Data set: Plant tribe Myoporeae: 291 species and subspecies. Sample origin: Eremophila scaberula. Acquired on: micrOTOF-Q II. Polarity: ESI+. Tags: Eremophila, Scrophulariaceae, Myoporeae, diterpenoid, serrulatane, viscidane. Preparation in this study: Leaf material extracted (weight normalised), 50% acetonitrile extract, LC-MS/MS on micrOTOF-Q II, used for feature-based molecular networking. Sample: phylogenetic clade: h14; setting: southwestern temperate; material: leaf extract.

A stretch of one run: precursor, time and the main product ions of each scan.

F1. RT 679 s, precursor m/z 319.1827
* 67.0539[40]
* 81.0700[13]
* 95.0836[9]
* 109.1009[75]
* 110.1052[8]
* 145.0645[10]
* 147.0811[12]
* 173.0571[9]
* 175.0759[23]
* 191.0691[13]
* 193.0862[100]
* 203.0674[9]
* 203.1005[10]
* 205.0847[15]
* 217.0841[13]
* 217.1228[8]
* 219.0998[10]
* 231.0990[22]

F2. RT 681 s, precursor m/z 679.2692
* 203.1289[6]
* 476.0729[5]
* 491.1535[8]
* 492.1510[5]
* 619.2643[12]
* 620.2415[8]
* 679.2678[100]

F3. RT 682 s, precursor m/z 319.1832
* 67.0537[62]
* 81.0700[22]
* 85.0615[11]
* 109.1000[90]
* 121.0619[11]
* 145.0628[16]
* 147.0811[11]
* 173.0614[20]
* 175.0731[38]
* 179.0685[13]
* 187.0725[12]
* 191.0707[20]
* 193.0855[100]
* 194.0873[12]
* 205.0838[19]
* 217.0882[16]
* 231.1035[13]
* 301.1815[13]

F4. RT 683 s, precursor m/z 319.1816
* 67.0537[54]
* 69.0688[14]
* 81.0686[18]
* 109.0993[78]
* 139.0407[11]
* 145.0663[17]
* 173.0614[16]
* 175.0728[26]
* 177.0560[9]
* 191.0698[18]
* 193.0857[100]
* 194.0902[14]
* 203.1021[14]
* 205.0864[9]
* 217.0866[18]
* 218.0877[9]
* 231.1020[17]
* 319.1813[16]

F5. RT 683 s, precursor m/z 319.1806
* 67.0533[61]
* 69.0698[8]
* 81.0686[20]
* 109.1006[77]
* 145.0657[14]
* 147.0785[17]
* 159.0788[9]
* 173.0557[16]
* 175.0735[30]
* 191.0692[23]
* 193.0858[100]
* 203.1055[12]
* 205.0847[11]
* 217.0829[16]
* 219.1002[11]
* 227.1073[11]
* 231.1020[10]
* 301.1796[15]

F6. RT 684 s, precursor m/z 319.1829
* 67.0539[57]
* 69.0692[11]
* 81.0706[15]
* 95.0829[15]
* 109.1006[86]
* 145.0655[11]
* 147.0777[14]
* 173.0608[10]
* 175.0762[37]
* 177.0563[12]
* 179.0685[14]
* 191.0711[23]
* 193.0862[100]
* 194.0872[17]
* 205.0891[12]
* 217.0853[25]
* 219.0999[12]
* 231.0968[15]

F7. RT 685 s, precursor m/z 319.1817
* 67.0541[63]
* 81.0700[19]
* 109.1011[81]
* 147.0772[10]
* 153.0518[7]
* 173.0590[9]
* 175.0740[28]
* 187.0688[14]
* 191.0721[14]
* 193.0854[100]
* 194.0855[15]
* 201.0908[10]
* 203.1075[8]
* 205.0882[9]
* 217.0864[19]
* 219.1019[7]
* 273.1836[8]
* 301.1815[9]

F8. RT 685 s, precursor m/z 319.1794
* 67.0545[36]
* 81.0719[11]
* 95.0871[7]
* 109.1007[55]
* 121.0613[8]
* 145.0633[12]
* 173.0598[13]
* 175.0733[18]
* 177.0890[8]
* 191.0691[20]
* 193.0849[100]
* 194.0883[10]
* 203.0671[7]
* 217.0839[23]
* 227.1085[7]
* 231.1042[8]
* 245.1160[9]
* 301.1816[8]

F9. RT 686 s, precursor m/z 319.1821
* 67.0543[49]
* 69.0672[10]
* 81.0688[17]
* 109.1012[76]
* 110.1014[11]
* 121.0638[10]
* 145.0635[13]
* 147.0795[11]
* 163.0704[11]
* 175.0736[28]
* 179.0709[10]
* 191.0689[22]
* 193.0858[100]
* 194.0874[11]
* 217.0848[16]
* 217.1198[14]
* 231.0977[13]
* 301.1839[11]

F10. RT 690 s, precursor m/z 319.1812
* 67.0536[54]
* 69.0693[10]
* 81.0702[18]
* 109.1010[84]
* 145.0646[9]
* 147.0796[11]
* 173.0603[12]
* 175.0741[22]
* 191.0715[20]
* 193.0853[100]
* 194.0909[18]
* 203.0707[8]
* 203.1055[8]
* 205.0862[11]
* 217.0860[19]
* 227.1075[8]
* 231.1009[14]
* 301.1810[9]

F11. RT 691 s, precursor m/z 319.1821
* 67.0536[55]
* 69.0695[8]
* 81.0703[14]
* 95.0847[8]
* 109.1010[87]
* 145.0635[12]
* 147.0803[11]
* 173.0589[13]
* 175.0745[33]
* 191.0699[19]
* 193.0857[100]
* 194.0901[10]
* 203.1059[8]
* 205.0856[12]
* 217.0850[23]
* 227.1098[8]
* 231.1030[11]
* 301.1794[11]

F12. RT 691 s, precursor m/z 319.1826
* 67.0538[48]
* 69.0701[9]
* 81.0695[19]
* 85.0637[8]
* 109.1015[62]
* 145.0653[9]
* 147.0793[11]
* 173.0592[16]
* 175.0759[23]
* 191.0692[18]
* 193.0856[100]
* 194.0903[12]
* 203.1051[8]
* 205.0858[8]
* 217.0845[16]
* 219.1026[7]
* 231.1028[10]
* 301.1791[7]

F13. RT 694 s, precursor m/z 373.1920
* 81.0655[8]
* 171.0801[39]
* 198.1501[7]
* 203.1090[8]
* 215.0709[11]
* 225.0914[9]
* 229.0859[9]
* 231.1001[25]
* 239.1077[61]
* 240.1159[15]
* 241.1197[8]
* 245.1534[8]
* 251.1450[9]
* 257.1166[100]
* 258.1213[18]
* 295.1761[11]
* 299.1258[52]
* 300.1236[16]

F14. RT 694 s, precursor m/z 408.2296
* 95.0842[100]
* 96.0906[10]
* 171.0813[16]
* 205.0834[70]
* 206.0845[15]
* 215.0717[20]
* 231.0955[25]
* 235.1135[8]
* 239.1073[23]
* 243.0996[10]
* 253.1651[10]
* 257.1183[65]
* 295.1683[13]
* 299.1320[34]
* 300.1336[12]
* 313.1740[13]
* 355.2005[11]
* 364.7378[8]

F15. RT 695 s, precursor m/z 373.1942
* 171.0795[22]
* 172.0795[7]
* 213.1274[12]
* 215.0703[10]
* 229.0795[5]
* 231.1091[6]
* 239.1064[69]
* 240.1103[15]
* 241.1174[5]
* 243.1038[4]
* 245.0433[7]
* 257.1175[100]
* 258.1186[21]
* 295.1702[9]
* 299.1295[48]
* 300.1331[11]
* 313.1743[4]
* 317.1383[14]

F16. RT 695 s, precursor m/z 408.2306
* 67.0541[10]
* 95.0856[100]
* 171.0826[9]
* 187.0761[7]
* 205.0856[73]
* 206.0847[13]
* 215.0696[22]
* 229.0839[7]
* 231.1062[11]
* 239.1031[24]
* 240.1071[10]
* 257.1173[50]
* 258.1202[14]
* 295.1727[19]
* 299.1228[27]
* 300.1372[10]
* 313.1739[8]
* 355.1891[12]

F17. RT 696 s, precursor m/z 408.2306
* 67.0531[10]
* 95.0859[100]
* 96.0927[9]
* 161.0976[7]
* 171.0799[10]
* 205.0850[66]
* 215.0721[25]
* 216.0773[7]
* 231.1003[15]
* 239.1051[19]
* 245.1141[6]
* 257.1158[61]
* 258.1200[9]
* 267.1634[6]
* 295.1663[15]
* 299.1259[36]
* 300.1279[7]
* 355.1922[9]

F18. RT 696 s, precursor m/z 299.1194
* 93.0638[5]
* 168.0883[5]
* 181.0627[5]
* 185.0878[5]
* 193.0976[6]
* 196.0847[19]
* 211.1088[10]
* 212.1131[8]
* 239.1101[100]
* 240.1101[23]

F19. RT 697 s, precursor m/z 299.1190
* 143.1457[4]
* 155.0784[4]
* 169.0673[5]
* 181.0623[4]
* 182.0703[6]
* 182.1443[3]
* 183.1128[4]
* 193.1008[9]
* 193.1657[4]
* 211.1074[20]
* 221.0994[5]
* 239.1051[100]
* 240.1127[19]

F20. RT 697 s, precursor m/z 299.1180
* 155.0852[4]
* 165.1295[4]
* 168.1007[4]
* 169.0898[4]
* 170.0658[4]
* 181.0866[5]
* 183.0857[4]
* 185.0851[5]
* 187.0989[4]
* 193.1057[4]
* 196.0900[10]
* 211.1105[11]
* 224.0759[4]
* 229.1025[5]
* 238.1675[4]
* 239.1043[100]
* 240.1088[19]

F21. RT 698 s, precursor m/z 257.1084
* 67.0162[2]
* 147.0455[3]
* 153.0197[8]
* 157.0645[3]
* 165.0695[3]
* 168.0992[4]
* 171.0788[14]
* 172.0869[3]
* 183.1192[5]
* 197.0705[4]
* 211.0741[4]
* 211.1165[3]
* 212.1126[3]
* 213.1205[3]
* 215.0705[8]
* 239.1070[14]
* 240.1140[3]
* 255.0652[100]

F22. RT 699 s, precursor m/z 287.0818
* 99.0074[5]
* 103.0541[10]
* 131.0478[17]
* 140.0240[5]
* 168.0085[36]
* 183.0279[100]
* 184.0296[7]
* 255.0968[5]

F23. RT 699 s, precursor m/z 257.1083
* 103.0528[7]
* 153.0199[9]
* 153.0654[7]
* 157.0638[5]
* 168.0955[4]
* 171.0818[13]
* 172.0870[5]
* 183.1167[6]
* 185.0897[5]
* 195.1123[4]
* 197.0630[8]
* 203.0931[3]
* 211.1084[9]
* 212.1206[4]
* 215.0730[12]
* 237.0713[3]
* 239.1083[21]
* 255.0647[100]

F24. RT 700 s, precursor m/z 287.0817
* 103.0559[6]
* 131.0504[14]
* 140.0169[5]
* 168.0036[50]
* 183.0277[100]
* 184.0312[14]

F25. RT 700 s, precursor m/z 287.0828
* 103.0534[8]
* 131.0524[15]
* 168.0072[27]
* 169.0007[5]
* 183.0279[100]
* 184.0432[5]

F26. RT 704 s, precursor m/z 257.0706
* 91.0557[6]
* 95.0858[8]
* 103.0534[15]
* 105.0699[11]
* 107.0852[13]
* 119.0876[6]
* 121.0997[6]
* 131.0488[58]
* 132.0493[6]
* 133.1023[7]
* 147.1170[14]
* 153.0185[100]
* 163.1490[8]
* 171.0804[7]
* 173.0647[7]
* 203.1817[11]
* 215.0635[8]
* 255.0651[19]

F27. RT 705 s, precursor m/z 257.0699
* 91.0550[7]
* 103.0544[18]
* 105.0694[9]
* 106.0706[3]
* 107.0509[4]
* 107.0878[4]
* 109.1003[3]
* 121.0986[4]
* 131.0498[38]
* 132.0492[6]
* 133.1000[6]
* 147.1167[10]
* 153.0180[100]
* 154.0233[5]
* 173.0578[4]
* 203.1726[7]
* 239.1036[3]
* 255.0655[11]

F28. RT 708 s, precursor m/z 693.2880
* 295.1674[5]
* 331.0745[7]
* 505.1449[12]
* 506.1373[6]
* 633.2982[9]
* 634.2750[11]
* 689.6594[6]
* 693.2893[100]

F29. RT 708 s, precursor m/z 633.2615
* 207.1581[5]
* 257.0687[5]
* 271.0530[6]
* 316.2941[15]
* 317.3160[5]
* 445.1251[24]
* 573.2375[20]
* 574.2590[11]
* 575.2852[5]
* 633.2652[100]

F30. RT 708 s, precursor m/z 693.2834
* 159.1447[2]
* 316.3053[3]
* 505.1519[8]
* 506.1460[2]
* 506.2414[2]
* 507.2386[2]
* 615.2421[4]
* 633.2613[20]
* 633.3403[7]
* 634.2702[7]
* 635.2567[2]
* 675.2875[3]
* 693.2900[100]
